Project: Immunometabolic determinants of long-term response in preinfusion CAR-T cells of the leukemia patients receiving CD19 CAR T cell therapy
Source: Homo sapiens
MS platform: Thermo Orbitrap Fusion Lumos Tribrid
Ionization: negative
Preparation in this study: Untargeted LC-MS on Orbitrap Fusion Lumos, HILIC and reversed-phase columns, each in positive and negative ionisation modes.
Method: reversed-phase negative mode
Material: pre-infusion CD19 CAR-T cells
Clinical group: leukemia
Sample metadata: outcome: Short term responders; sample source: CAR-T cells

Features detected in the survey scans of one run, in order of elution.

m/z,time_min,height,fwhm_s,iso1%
553.0500,8.62,8.6e4,10,-
145.0509,8.62,7.4e4,60,-
395.0322,8.62,6.3e4,4,-
523.0024,8.63,1.9e5,58,-
555.0082,8.63,1.8e5,42,-
665.0434,8.63,1.0e5,30,-
555.0469,8.63,7.4e4,20,-
273.0174,8.63,6.6e4,6,-
567.0081,8.64,1.6e5,36,-
559.0021,8.64,1.4e5,47,-
541.0313,8.65,1.8e5,40,-
111.0202,8.66,5.9e4,18,-
194.9250,8.67,8.2e4,36,-
299.0132,8.67,8.0e4,63,-
438.9836,8.67,7.7e4,11,-
192.9903,8.67,7.7e4,3,-
178.9941,8.67,6.5e4,7,-
556.9858,8.67,5.9e4,5,-
339.2007,8.68,2.7e5,27,-
201.0717,8.68,2.0e5,26,-
667.0220,8.68,8.6e4,4,-
557.0437,8.68,7.8e4,10,-
319.0196,8.68,7.2e4,7,-
353.0238,8.68,6.3e4,7,-
485.0422,8.68,6.1e4,3,-
579.0658,8.68,5.9e4,10,-
202.1152,8.69,2.4e5,22,-
240.0653,8.69,1.3e5,2,-
426.9838,8.69,1.2e5,55,-
601.0109,8.69,1.1e5,7,-
560.9987,8.69,9.7e4,40,-
508.9864,8.69,9.6e4,34,-
605.0047,8.69,8.7e4,36,-
389.0233,8.69,7.6e4,41,-
593.0248,8.70,1.4e5,28,-
583.0020,8.70,1.2e5,50,-
313.1646,8.70,6.9e4,8,-
202.0378,8.71,2.9e5,7,-
343.0197,8.71,6.9e4,10,-
202.0502,8.72,2.9e5,8,-
633.0378,8.72,1.5e5,40,-
563.0156,8.72,1.4e5,60,-
607.0219,8.72,1.2e5,38,-
516.9930,8.72,1.1e5,33,-
202.1181,8.72,1.1e5,3,-
637.0111,8.72,1.0e5,20,-
587.0349,8.72,9.0e4,5,-
496.9867,8.72,8.5e4,12,-
255.0061,8.72,8.3e4,7,-
639.0292,8.72,8.1e4,7,-
605.0452,8.72,7.9e4,7,-
541.0502,8.72,6.5e4,5,-
440.9812,8.72,6.0e4,7,-
623.0142,8.73,7.1e4,5,-
569.0048,8.74,9.8e4,34,-
572.9985,8.74,9.4e4,39,-
747.5672,8.74,6.8e4,8,-
232.9855,8.74,6.6e4,9,-
561.0748,8.74,6.0e4,5,-
327.0074,8.74,5.7e4,4,-
185.0034,8.74,5.6e4,7,-
601.0310,8.75,1.6e5,43,-
390.9841,8.75,6.7e4,15,-
711.0305,8.75,6.4e4,6,-
577.0501,8.76,7.6e4,10,-
205.0091,8.76,7.0e4,6,-
455.0338,8.76,6.1e4,11,-
507.0464,8.77,5.9e4,11,-
611.0136,8.78,9.6e4,6,-
575.0543,8.78,8.6e4,8,-
679.0229,8.78,7.8e4,7,-
340.2036,8.78,6.2e4,7,-
161.0459,8.78,5.8e4,10,-
154.9928,8.78,5.3e4,3,-
544.9860,8.78,4.8e4,5,-
601.0109,8.79,7.5e4,6,-
603.0286,8.80,7.2e4,10,-
641.0263,8.80,6.7e4,6,-
409.0296,8.80,6.4e4,7,-
254.9875,8.80,6.0e4,3,-
379.1573,8.80,5.6e4,3,-
595.0411,8.81,7.7e4,4,-
282.9819,8.81,6.8e4,6,-
523.0408,8.81,5.9e4,22,-
312.1726,8.82,3.3e5,52,-
697.0488,8.82,8.6e4,10,-
552.9923,8.82,8.5e4,19,-
593.0050,8.82,8.1e4,10,-
256.8470,8.82,6.5e4,4,-
395.0326,8.82,5.6e4,11,-
202.1185,8.83,1.1e5,3,-
235.0000,8.83,8.0e4,11,-
663.0282,8.83,6.3e4,5,-
515.0335,8.83,6.2e4,8,-
327.2545,8.84,2.1e5,4,-
693.0381,8.84,1.0e5,23,-
806.5847,8.84,9.5e4,21,-
258.9816,8.84,7.3e4,9,-
745.5544,8.84,7.2e4,7,-
583.0207,8.84,7.1e4,2,-
494.9899,8.84,6.4e4,15,-
808.3127,8.85,2.4e5,4,-
208.9837,8.85,6.7e4,10,-
116.9960,8.85,5.1e4,5,-
372.1437,8.87,1.7e5,39,-
675.0480,8.87,8.0e4,18,-
637.0106,8.87,6.8e4,7,-
487.0400,8.87,5.0e4,7,-
173.0038,8.88,6.1e4,9,-
202.0422,8.90,2.7e5,5,-
202.0297,8.90,2.0e5,4,-
808.2859,8.90,1.4e5,4,-
596.9981,8.90,8.2e4,9,-
649.0333,8.90,8.1e4,10,-
617.0045,8.90,7.9e4,12,-
330.9830,8.90,5.7e4,11,-
201.9994,8.91,2.3e5,13,-
683.0339,8.91,7.7e4,21,-
679.0588,8.91,6.1e4,7,-
453.0360,8.91,5.2e4,3,-
378.9839,8.91,4.5e4,5,-
575.0345,8.92,7.1e4,3,-
421.0296,8.92,6.5e4,50,-
202.1252,8.93,9.3e4,5,-
178.9940,8.93,7.1e4,16,-
353.0241,8.93,5.8e4,8,-
122.0251,8.93,5.4e4,3,-
497.0612,8.93,5.1e4,4,-
595.0214,8.94,1.0e5,26,-
613.0108,8.94,8.1e4,9,-
229.1810,8.94,7.7e4,3,-
747.5671,8.94,5.8e4,11,-
641.0247,8.96,8.0e4,4,-
742.5411,8.97,1.2e5,60,-
493.0498,8.97,4.4e4,3,-
313.2394,8.97,9.5e4,3,-
248.9970,8.97,6.0e4,7,-
441.0369,8.97,5.8e4,10,-
282.9820,8.97,5.7e4,21,-
826.5622,8.98,2.4e5,30,-
725.0452,8.98,8.1e4,19,-
496.9872,8.98,6.7e4,24,-
647.0157,8.98,6.3e4,10,-
593.4116,8.98,5.7e4,6,-
184.9167,8.98,5.2e4,68,-
452.9812,8.98,5.1e4,7,-
575.0550,8.98,5.0e4,4,-
201.3518,8.99,2.6e5,4,-
202.8099,8.99,2.5e5,5,-
619.0211,8.99,1.1e5,49,-
611.0140,8.99,8.7e4,10,-
248.9733,8.99,8.6e4,7,-
854.5927,8.99,8.1e4,26,-
245.0043,8.99,7.9e4,22,-
625.0117,8.99,7.9e4,9,-
417.0361,8.99,6.8e4,5,-
319.0198,8.99,6.7e4,80,-
129.0197,8.99,6.5e4,62,-
373.1449,8.99,6.4e4,10,-
465.0364,8.99,5.7e4,5,-
743.5446,8.99,5.7e4,6,-
537.0378,8.99,5.5e4,6,-
132.9921,8.99,5.1e4,3,-
474.9836,8.99,4.5e4,4,-
256.8469,9.00,6.4e4,23,-
404.9808,9.00,6.4e4,42,-
595.0419,9.00,6.0e4,9,-
266.9880,9.00,5.0e4,8,-
261.0161,9.01,6.5e4,4,-
536.9987,9.01,5.3e4,9,-
489.0371,9.01,5.0e4,12,-
461.0438,9.01,4.9e4,17,-
449.0428,9.01,4.7e4,9,-
679.0227,9.02,6.8e4,25,-
385.0297,9.02,5.1e4,8,-
829.5809,9.04,1.9e5,60,-
827.5660,9.04,1.4e5,31,-
766.5411,9.04,8.1e4,16,-
744.5553,9.04,7.2e4,21,-
613.0317,9.04,6.5e4,6,-
265.0104,9.04,6.2e4,10,-
552.9923,9.04,5.4e4,7,-
116.9960,9.04,5.1e4,7,-
202.0309,9.05,1.7e5,6,-
651.0277,9.05,7.2e4,10,-
460.9871,9.05,6.3e4,11,-
475.0394,9.05,5.2e4,5,-
356.9805,9.05,4.4e4,13,-
697.0495,9.06,7.1e4,12,-
595.0220,9.09,7.1e4,27,-
230.9885,9.09,5.6e4,8,-
553.0315,9.09,5.5e4,5,-
657.0199,9.10,7.5e4,5,-
331.0212,9.10,4.7e4,5,-
627.0296,9.11,5.2e4,8,-
455.0337,9.12,4.6e4,7,-
428.9813,9.12,4.4e4,4,-
486.9842,9.13,5.4e4,9,-
623.0150,9.13,5.0e4,8,-
417.0360,9.13,4.8e4,8,-
161.0459,9.14,4.9e4,8,-
748.5295,9.14,4.5e4,4,-
164.9970,9.15,5.8e4,14,-
571.0018,9.15,5.3e4,6,-
270.9814,9.15,5.0e4,4,-
775.0413,9.16,4.8e4,6,-
330.9828,9.16,5.9e4,14,-
201.6862,9.19,3.1e5,10,-
202.0486,9.19,2.4e5,3,-
202.4762,9.20,2.7e5,3,-
202.2494,9.20,6.7e4,3,-
236.9965,9.20,6.4e4,13,-
363.0256,9.20,4.4e4,3,-
201.9987,9.21,1.7e5,4,-
201.0004,9.21,4.9e4,7,-
808.3133,9.22,2.1e5,22,-
202.1151,9.22,1.9e5,10,-
187.9422,9.22,8.1e4,41,-
194.9070,9.22,8.1e4,6,-
248.9970,9.22,5.1e4,15,-
423.0262,9.22,5.0e4,14,-
746.5153,9.23,8.7e4,14,-
806.5847,9.23,7.6e4,13,-
591.0092,9.23,5.8e4,7,-
465.0364,9.23,5.7e4,6,-
433.0479,9.23,4.4e4,7,-
198.9842,9.23,4.3e4,6,-
299.2596,9.24,8.8e4,6,-
591.0288,9.24,5.7e4,6,-
561.0184,9.28,7.7e4,25,-
766.5403,9.28,7.6e4,9,-
715.0411,9.28,6.5e4,13,-
764.5254,9.28,5.9e4,12,-
832.6056,9.28,5.8e4,9,-
575.0545,9.28,4.8e4,10,-
127.0015,9.28,4.6e4,3,-
536.9987,9.28,4.5e4,10,-
852.5791,9.29,7.4e4,7,-
683.0339,9.30,7.5e4,4,-
711.0288,9.30,5.8e4,22,-
555.0289,9.30,5.7e4,9,-
244.9847,9.30,5.4e4,12,-
559.0415,9.30,5.2e4,10,-
230.9875,9.30,5.2e4,8,-
571.0027,9.30,5.0e4,6,-
489.0374,9.30,5.0e4,6,-
523.0416,9.30,4.4e4,9,-
496.9877,9.30,4.4e4,9,-
306.9831,9.31,4.7e4,51,-
202.1056,9.32,2.0e5,10,-
118.9330,9.32,5.2e4,75,-
460.9871,9.32,5.0e4,15,-
693.0375,9.33,8.9e4,8,-
351.1857,9.33,5.8e4,14,-
613.0321,9.33,5.7e4,7,-
573.0382,9.33,5.5e4,18,-
254.9876,9.33,5.4e4,8,-
416.9814,9.33,4.9e4,20,-
202.9917,9.33,4.8e4,8,-
369.0366,9.33,4.8e4,13,-
455.0334,9.33,4.7e4,5,-
195.0449,9.34,5.2e4,6,-
198.9842,9.34,4.7e4,4,-
368.9803,9.34,4.6e4,6,-
599.0147,9.35,6.4e4,34,-
264.1609,9.36,2.1e5,11,-
635.0159,9.36,5.8e4,3,-
461.0439,9.36,5.2e4,10,-
647.0538,9.36,4.5e4,6,-
591.0286,9.36,4.4e4,5,-
202.0513,9.39,3.0e5,6,-
808.2861,9.39,1.2e5,13,-
647.0162,9.39,6.3e4,12,-
589.0121,9.39,5.3e4,5,-
138.0198,9.39,5.2e4,7,-
571.0417,9.39,4.3e4,4,-
331.0208,9.40,4.6e4,6,-
697.0488,9.40,6.0e4,4,-
669.0177,9.40,4.7e4,3,-
540.9932,9.40,4.6e4,3,-
204.9885,9.46,4.4e4,21,-
224.9987,9.47,5.5e4,4,-
307.0194,9.47,5.1e4,49,-
575.0548,9.47,4.9e4,5,-
343.1406,9.47,4.5e4,7,-
202.4727,9.48,2.9e5,3,-
245.0041,9.48,1.0e5,90,-
625.0130,9.48,8.2e4,6,-
725.0448,9.48,7.5e4,4,-
647.0528,9.48,7.1e4,5,-
330.9826,9.48,6.7e4,74,-
589.0321,9.48,6.5e4,8,-
455.0340,9.48,6.4e4,8,-
236.9802,9.48,5.7e4,14,-
309.1460,9.48,5.2e4,5,-
523.0413,9.48,5.1e4,6,-
443.0337,9.48,5.0e4,11,-
401.0427,9.48,5.0e4,6,-
450.9842,9.48,4.9e4,17,-
198.9841,9.48,4.8e4,12,-
417.0365,9.48,4.8e4,16,-
506.9896,9.48,4.4e4,4,-
438.9840,9.48,4.4e4,4,-
201.6859,9.50,2.6e5,9,-
202.0441,9.50,2.5e5,7,-
605.0056,9.50,6.9e4,9,-
504.9933,9.50,6.0e4,15,-
221.0038,9.50,5.2e4,27,-
261.0161,9.50,4.7e4,5,-
675.0479,9.50,4.7e4,9,-
747.0452,9.50,4.5e4,2,-
571.0023,9.50,4.4e4,10,-
484.9873,9.51,5.6e4,18,-
423.0268,9.51,4.7e4,22,-
331.0207,9.51,4.4e4,14,-
230.9893,9.52,5.5e4,8,-
235.9266,9.53,4.4e4,3,-
270.9816,9.55,5.6e4,61,-
679.0228,9.55,5.5e4,11,-
126.9052,9.56,4.5e4,10,-
591.0284,9.57,7.3e4,11,-
367.1983,9.57,4.5e4,7,-
461.0437,9.57,4.5e4,10,-
180.9911,9.57,4.4e4,20,-
577.0322,9.58,5.1e4,12,-
363.0266,9.58,5.0e4,4,-
116.9330,9.59,5.0e4,6,-
202.1151,9.60,1.4e5,2,-
617.0259,9.60,5.1e4,6,-
609.0183,9.60,4.9e4,9,-
294.9827,9.60,4.5e4,12,-
182.9851,9.64,7.8e4,6,-
261.0161,9.64,4.7e4,15,-
201.9989,9.65,1.0e5,11,-
417.0365,9.65,4.3e4,4,-
202.0549,9.67,3.4e5,7,-
202.8095,9.68,1.1e5,6,-
443.0338,9.68,5.6e4,14,-
711.0277,9.68,5.1e4,10,-
573.0381,9.68,4.6e4,5,-
277.0105,9.68,4.5e4,40,-
805.5808,9.69,1.2e5,3,-
539.0349,9.69,5.9e4,15,-
589.0319,9.69,5.4e4,12,-
595.0223,9.69,5.3e4,27,-
547.0591,9.69,4.8e4,38,-
234.9839,9.69,4.5e4,7,-
538.9963,9.70,4.5e4,8,-
114.9343,9.71,2.6e5,138,-
202.0513,9.71,2.3e5,13,-
118.9271,9.71,1.7e5,77,-
351.1206,9.71,6.9e4,3,-
202.4760,9.71,3.3e5,3,-
202.0994,9.71,3.2e5,8,-
216.8539,9.71,2.0e5,51,24
183.9922,9.71,1.9e5,105,-
808.3126,9.71,1.6e5,22,-
202.0371,9.71,1.1e5,7,-
202.1333,9.71,8.4e4,5,-
202.1123,9.71,8.2e4,5,-
201.0733,9.71,7.8e4,5,-
195.0451,9.71,4.4e4,32,-
202.1024,9.73,2.4e5,7,-
369.0362,9.73,4.9e4,19,-
236.9798,9.75,4.4e4,8,-
202.4721,9.80,2.8e5,5,-
202.1151,9.80,1.1e5,7,-
711.0268,9.80,6.6e4,11,-
296.9805,9.80,5.4e4,26,-
218.9648,9.80,5.3e4,9,-
198.9841,9.80,5.0e4,21,-
385.0298,9.80,4.8e4,13,-
715.0400,9.80,4.6e4,4,-
210.9829,9.80,4.5e4,25,-
679.0217,9.83,6.4e4,10,-
310.9777,9.83,6.3e4,15,-
450.9838,9.83,5.9e4,9,-
605.0046,9.83,5.7e4,10,-
477.0369,9.83,5.0e4,5,-
263.0127,9.83,4.7e4,15,-
697.0468,9.83,4.5e4,5,-
201.9989,9.84,1.3e5,3,-
665.0421,9.84,5.4e4,17,-
561.0182,9.84,5.2e4,5,-
421.0295,9.84,4.6e4,19,-
742.5405,9.84,4.5e4,5,-
202.4756,9.87,2.5e5,3,-
229.9980,9.87,5.8e4,51,-
496.9876,9.87,5.0e4,13,-
261.0161,9.91,5.3e4,7,-
547.0027,9.91,4.8e4,13,-
597.0558,9.91,4.6e4,14,-
577.0321,9.91,4.3e4,3,-
202.4725,9.92,3.3e5,5,-
589.0321,9.92,5.7e4,35,-
715.0396,9.92,4.7e4,11,-
560.9995,9.93,4.8e4,17,-
202.1024,9.95,2.8e5,2,-
201.3524,9.95,1.9e5,4,-
202.8092,9.95,1.8e5,4,-
